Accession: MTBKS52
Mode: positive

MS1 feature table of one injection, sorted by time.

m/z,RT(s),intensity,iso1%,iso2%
130.972,3,4.6e1,-,-
158.001,7,1.5e1,-,-
102.019,7,1.3e1,-,-
117.939,11,1.7e1,-,-
114.971,13,1.5e1,-,-
158.005,14,2.0e1,-,-
158.002,15,1.6e1,-,-
117.938,16,2.2e1,-,-
117.941,19,2.7e1,-,-
145.934,19,2.5e1,-,-
186.953,20,2.6e1,-,-
143.964,21,2.2e1,-,-
186.957,23,2.8e1,-,-
139.971,23,1.5e1,-,-
158.002,26,2.2e1,-,-
107.956,27,1.4e1,-,-
130.973,28,4.3e1,-,-
117.939,28,2.0e1,-,-
143.966,29,2.0e1,-,-
158.000,32,2.1e1,-,-
128.953,32,3.5e1,-,-
113.970,33,5.5e1,-,-
130.969,38,4.7e1,-,-
143.962,38,2.5e1,-,-
146.169,41,5.2e1,-,-
412.894,42,7.0e1,-,-
301.887,42,5.7e1,-,-
612.844,42,5.3e1,-,-
585.845,42,3.0e1,-,-
637.758,42,2.7e1,-,-
110.684,42,2.6e1,-,-
145.940,42,2.5e1,-,-
129.036,43,6.1e1,-,-
483.826,43,5.6e1,-,-
123.045,43,4.9e1,-,-
263.930,43,4.7e1,-,-
786.752,43,4.5e1,-,-
482.829,43,3.9e1,-,-
133.002,43,3.7e1,-,-
754.803,43,3.5e1,-,-
297.933,43,3.2e1,-,-
153.037,43,2.9e1,-,-
583.852,43,2.9e1,-,-
224.901,43,2.6e1,-,-
759.754,43,2.6e1,-,-
110.322,43,2.5e1,-,-
218.981,43,2.2e1,-,-
872.737,43,1.8e1,-,-
269.941,43,6.8e1,-,-
285.887,43,6.7e1,-,-
446.808,43,4.9e1,-,-
117.951,43,4.7e1,-,-
330.837,43,4.4e1,-,-
529.832,43,4.1e1,-,-
265.921,43,4.1e1,-,-
816.728,43,3.5e1,-,-
185.957,43,3.3e1,-,-
733.691,43,3.2e1,-,-
329.884,43,3.0e1,-,-
784.746,43,3.0e1,-,-
130.021,43,2.5e1,-,-
930.656,43,2.3e1,-,-
668.714,43,1.9e1,-,-
789.697,43,1.6e1,-,-
410.904,44,7.2e1,-,-
524.865,44,7.1e1,-,-
296.932,44,6.3e1,-,-
100.031,44,5.1e1,-,-
682.766,44,2.3e1,-,-
336.903,44,1.3e1,-,-
210.881,48,6.0e1,-,-
336.935,50,4.6e1,-,-
131.055,51,6.9e1,-,-
304.144,51,4.5e1,-,-
312.808,51,3.7e1,-,-
120.071,51,5.1e1,-,-
176.890,51,3.3e1,-,-
388.886,52,5.9e1,-,-
298.981,52,4.8e1,-,-
328.983,52,1.6e1,-,-
177.059,52,5.4e1,-,-
514.100,56,6.8e1,-,-
109.033,56,4.8e1,-,-
204.083,56,3.2e1,-,-
441.081,56,5.2e1,-,-
305.130,56,3.0e1,-,-
696.168,57,7.3e1,50,-
322.069,57,4.6e1,-,-
883.185,57,4.2e1,-,-
106.055,57,4.2e1,-,-
525.626,57,3.3e1,-,-
739.105,57,6.2e1,-,-
664.080,57,5.7e1,-,-
776.053,57,5.4e1,-,-
396.019,57,4.5e1,-,-
1141.145,57,3.9e1,-,-
381.527,57,3.8e1,-,-
673.137,57,3.5e1,-,-
558.061,57,3.4e1,-,-
120.069,57,3.2e1,-,-
1139.143,58,6.9e1,-,-
304.140,58,3.2e1,-,-
777.029,58,2.7e1,-,-
613.117,58,5.4e1,-,-
265.009,58,2.6e1,-,-
1241.094,59,2.4e1,-,-
531.030,59,1.5e1,-,-
1681.151,59,1.4e1,-,-
874.008,59,3.9e1,-,-
565.026,59,2.3e1,-,-
896.998,60,3.0e1,-,-
227.013,60,1.8e1,-,-
799.062,60,5.5e1,43,-
454.989,60,5.2e1,-,-
861.052,60,4.2e1,-,-
184.070,60,2.0e1,-,-
264.015,60,2.0e1,-,-
911.966,61,1.7e1,-,-
1065.248,61,3.2e1,-,-
508.999,61,2.8e1,-,-
432.994,61,2.1e1,-,-
775.080,62,2.8e1,-,-
265.016,62,1.9e1,-,-
275.982,62,4.2e1,-,-
325.105,62,3.9e1,-,-
493.987,62,2.5e1,-,-
174.895,62,2.2e1,-,-
558.035,62,1.5e1,-,-
837.073,63,5.5e1,46,-
806.107,63,1.7e1,-,-
558.045,63,2.1e1,-,-
120.073,63,1.5e1,-,-
396.013,64,5.9e1,-,-
275.988,64,5.3e1,-,-
219.024,64,1.8e1,-,-
432.160,64,1.7e1,-,-
561.002,64,1.4e1,-,-
335.048,65,2.6e1,-,-
265.008,65,1.7e1,-,-
277.023,66,4.9e1,-,-
576.063,66,1.9e1,-,-
141.961,66,1.9e1,-,-
104.075,66,1.6e1,-,-
149.065,66,1.3e1,-,-
476.139,67,3.1e1,-,-
261.033,67,2.9e1,-,-
105.115,67,1.7e1,-,-
531.033,68,4.1e1,-,-
361.933,69,1.7e1,-,-
321.954,69,1.7e1,-,-
147.077,70,4.6e1,-,-
837.052,70,2.2e1,-,-
414.039,70,1.5e1,-,-
396.012,71,5.0e1,-,-
139.040,71,3.0e1,-,-
489.168,72,2.2e1,-,-
305.985,72,2.0e1,-,-
138.057,72,1.9e1,-,-
603.039,72,1.3e1,-,-
111.048,73,1.8e1,-,-
325.030,73,7.2e1,-,-
276.113,74,7.0e1,-,-
127.045,74,3.6e1,-,-
261.036,74,2.7e1,-,-
115.043,74,1.5e1,-,-
150.057,74,1.5e1,-,-
558.033,74,1.5e1,-,-
150.068,74,2.0e1,-,-
397.019,75,2.5e1,-,-
129.021,75,2.1e1,-,-
493.989,75,1.4e1,-,-
219.104,76,1.5e1,-,-
365.095,76,5.5e1,-,-
141.962,76,2.8e1,-,-
739.096,76,2.0e1,-,-
145.055,76,2.0e1,-,-
275.988,77,5.0e1,-,-
263.010,78,6.4e1,-,-
174.076,78,2.6e1,-,-
515.113,78,2.1e1,-,-
152.059,79,7.3e1,-,-
472.178,79,5.4e1,-,-
217.124,79,4.8e1,-,-
101.027,79,1.8e1,-,-
109.032,79,1.8e1,-,-
146.097,80,4.9e1,-,-
161.091,80,6.0e1,-,-
136.063,80,5.7e1,-,-
124.045,80,3.4e1,-,-
128.953,81,1.4e1,-,-
263.005,83,4.7e1,-,-
127.045,83,2.5e1,-,-
175.023,84,3.0e1,-,-
130.971,84,1.5e1,-,-
449.936,84,1.4e1,-,-
494.988,84,1.4e1,-,-
401.935,85,2.9e1,-,-
134.040,85,2.0e1,-,-
145.015,85,1.9e1,-,-
104.059,86,3.7e1,-,-
419.938,86,3.2e1,-,-
664.077,88,4.9e1,-,-
601.034,88,1.4e1,-,-
396.010,88,1.3e1,-,-
125.029,89,4.5e1,-,-
451.973,89,1.4e1,-,-
113.028,89,6.2e1,-,-
123.010,89,1.9e1,-,-
185.009,90,5.3e1,-,-
449.950,90,4.9e1,-,-
143.034,90,4.2e1,-,-
141.020,90,3.9e1,-,-
452.962,90,2.0e1,-,-
147.074,90,2.0e1,-,-
148.063,90,4.3e1,-,-
366.974,90,2.2e1,-,-
187.107,90,2.0e1,-,-
408.999,91,6.4e1,-,-
157.014,91,5.9e1,-,-
321.987,91,4.1e1,-,-
440.958,91,3.4e1,-,-
111.012,91,5.7e1,-,-
248.025,91,3.2e1,-,-
674.127,92,4.4e1,-,-
230.987,92,3.9e1,-,-
263.954,92,3.3e1,-,-
229.149,92,6.0e1,-,-
293.561,92,2.4e1,-,-
349.057,93,2.1e1,-,-
415.067,93,2.1e1,-,-
116.075,94,2.1e1,-,-
113.969,94,2.3e1,-,-
153.041,95,1.6e1,-,-
120.070,95,1.6e1,-,-
166.074,95,3.7e1,-,-
128.952,96,2.2e1,-,-
165.074,96,3.1e1,-,-
118.074,97,4.7e1,-,-
104.112,97,3.1e1,-,-
211.958,97,1.8e1,-,-
228.962,98,4.1e1,-,-
130.973,98,2.5e1,-,-
127.043,98,2.3e1,-,-
134.044,98,1.8e1,-,-
643.133,99,1.3e1,-,-
514.086,101,1.6e1,-,-
190.066,102,1.7e1,-,-
130.971,102,3.2e1,-,-
143.037,103,1.4e1,-,-
141.962,104,5.6e1,-,-
130.092,105,1.8e1,-,-
322.075,105,6.5e1,-,-
128.954,106,2.5e1,-,-
186.961,106,1.5e1,-,-
143.033,106,1.4e1,-,-
130.088,107,6.7e1,12,-
158.965,107,4.4e1,-,-
185.001,108,2.1e1,-,-
556.105,108,4.1e1,-,-
337.077,108,3.7e1,-,-
338.084,108,2.0e1,-,-
106.056,108,1.8e1,-,-
538.093,109,6.9e1,-,-
277.055,109,1.6e1,-,-
673.129,110,1.8e1,-,-
104.114,110,1.4e1,-,-
145.018,111,2.6e1,-,-
524.168,112,4.7e1,-,-
219.052,112,2.0e1,-,-
304.139,112,1.5e1,-,-
123.046,112,7.3e1,-,-
205.031,112,5.5e1,-,-
145.013,112,3.0e1,-,-
269.150,113,5.5e1,-,-
119.054,113,4.4e1,-,-
298.555,113,4.2e1,-,-
667.029,113,4.2e1,-,-
131.046,113,1.4e1,-,-
355.057,113,7.4e1,-,-
123.049,113,6.7e1,-,-
219.126,113,3.2e1,-,-
213.120,113,1.7e1,-,-
241.150,114,7.5e1,-,-
247.126,114,4.4e1,-,-
189.955,114,3.2e1,-,-
243.039,114,1.5e1,-,-
188.055,114,2.6e1,-,-
104.108,114,1.6e1,-,-
316.062,115,2.9e1,-,-
142.054,115,5.6e1,-,-
233.142,115,3.7e1,-,-
189.118,115,3.1e1,-,-
549.192,115,1.5e1,-,-
116.075,115,1.4e1,-,-
169.013,116,4.8e1,-,-
128.955,116,2.6e1,-,-
462.236,117,3.6e1,-,-
186.955,117,1.5e1,-,-
252.062,118,2.9e1,-,-
449.185,118,2.3e1,-,-
260.153,118,5.1e1,-,-
229.148,119,5.3e1,-,-
219.132,119,5.1e1,-,-
121.070,119,2.0e1,-,-
311.111,120,2.4e1,-,-
237.085,120,1.5e1,-,-
116.076,122,4.3e1,-,-
258.131,122,4.1e1,-,-
288.199,122,2.6e1,-,-
288.185,122,2.6e1,-,-
193.123,122,1.6e1,-,-
284.092,123,7.1e1,-,-
201.117,126,1.3e1,-,-
307.067,127,1.9e1,-,-
171.034,127,1.8e1,-,-
111.025,128,1.6e1,-,-
422.088,129,6.6e1,-,-
203.140,129,2.7e1,-,-
145.051,129,1.6e1,-,-
481.078,131,2.3e1,-,-
130.051,131,1.4e1,-,-
568.099,132,4.5e1,-,-
317.169,132,1.7e1,-,-
274.167,132,1.3e1,-,-
141.963,133,5.2e1,-,-
128.958,134,3.9e1,-,-
186.959,134,1.9e1,-,-
160.077,136,7.2e1,-,-
491.167,136,3.6e1,-,-
151.102,136,2.2e1,-,-
203.139,136,6.1e1,-,-
253.118,137,1.4e1,-,-
109.034,137,1.4e1,-,-
388.206,139,2.9e1,-,-
158.005,139,2.4e1,-,-
355.995,139,1.9e1,-,-
111.028,140,1.7e1,-,-
389.198,140,1.5e1,-,-
186.959,140,2.7e1,-,-
283.122,141,7.3e1,-,-
158.000,143,2.2e1,-,-
162.020,143,1.4e1,-,-
130.972,143,4.8e1,-,-
293.102,143,2.1e1,-,-
112.962,143,1.3e1,-,-
318.159,144,2.6e1,-,-
215.136,146,3.5e1,-,-
328.181,146,2.0e1,-,-
362.169,146,2.1e1,-,-
186.953,146,1.9e1,-,-
158.004,147,2.7e1,-,-
111.024,148,1.3e1,-,-
247.125,148,6.3e1,-,-
288.183,149,2.9e1,-,-
452.142,150,4.4e1,-,-
116.076,150,4.7e1,-,-
189.951,150,4.0e1,-,-
279.092,151,3.8e1,-,-
243.979,151,3.7e1,-,-
247.956,151,4.6e1,-,-
131.053,153,5.6e1,-,-
107.056,153,1.8e1,-,-
149.064,153,4.0e1,-,-
395.107,155,3.3e1,-,-
379.141,155,2.8e1,-,-
158.003,155,2.5e1,-,-
311.113,156,5.2e1,-,-
130.968,156,4.1e1,-,-
186.953,156,2.0e1,-,-
206.043,157,3.2e1,-,-
114.974,158,1.7e1,-,-
369.981,159,5.2e1,-,-
186.957,159,2.2e1,-,-
195.116,159,2.8e1,-,-
111.022,159,1.6e1,-,-
382.149,160,3.6e1,-,-
613.215,160,1.6e1,-,-
433.173,160,3.1e1,-,-
141.962,161,5.0e1,-,-
242.094,162,6.0e1,-,-
422.139,162,4.3e1,-,-
128.955,164,4.2e1,-,-
279.122,164,5.0e1,-,-
201.123,164,2.9e1,-,-
531.139,164,1.3e1,-,-
246.138,165,4.8e1,-,-
171.025,165,1.9e1,-,-
102.022,165,1.6e1,-,-
422.142,166,2.3e1,-,-
128.957,166,4.6e1,-,-
159.033,166,3.2e1,-,-
243.129,167,3.2e1,-,-
260.153,167,5.4e1,-,-
130.971,169,4.8e1,-,-
259.033,171,2.8e1,-,-
113.969,172,6.2e1,-,-
231.166,175,7.2e1,-,-
360.194,175,3.0e1,-,-
186.956,176,2.4e1,-,-
135.105,176,4.9e1,-,-
